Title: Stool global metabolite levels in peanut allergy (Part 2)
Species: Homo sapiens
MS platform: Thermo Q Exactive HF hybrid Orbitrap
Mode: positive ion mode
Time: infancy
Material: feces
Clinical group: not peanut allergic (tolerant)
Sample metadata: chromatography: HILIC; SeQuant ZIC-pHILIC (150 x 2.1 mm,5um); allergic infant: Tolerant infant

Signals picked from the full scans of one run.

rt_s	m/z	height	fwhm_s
359	215.1398	2.4e5	13
359	276.1793	1.6e5	37
359	114.0555	9.8e4	32
359	162.0766	9.4e4	11
359	241.1170	7.9e4	29
359	125.0715	7.8e4	11
361	180.0659	4.6e5	21
361	72.0816	4.3e5	82
361	202.0265	2.6e5	16
361	183.0770	2.5e5	36
361	170.0926	2.0e5	15
361	142.0868	1.6e5	25
361	134.0538	1.2e5	14
361	282.1440	8.7e4	31
361	226.0701	7.3e4	17
361	105.0429	7.3e4	37
361	168.0659	6.7e4	16
361	184.0716	6.6e4	4
361	243.0854	6.3e4	24
362	260.1614	4.0e5	12
362	202.0272	2.0e5	25
362	147.0850	7.8e4	37
363	88.0222	1.6e5	21
363	314.0931	1.5e5	12
363	115.0505	6.4e4	7
365	268.1028	2.0e5	21
365	268.1051	2.0e5	21
365	214.0914	1.5e5	21
365	186.0768	1.1e5	19
365	228.0837	8.1e4	20
365	314.2091	7.9e4	34
366	434.2591	3.0e5	12
366	170.0928	1.9e5	4
366	152.0711	1.7e5	34
366	229.0965	1.3e5	9
366	211.1059	1.1e5	29
366	202.2284	7.6e4	15
366	300.3388	7.1e4	11
366	257.1132	6.8e4	28
366	197.0924	6.6e4	12
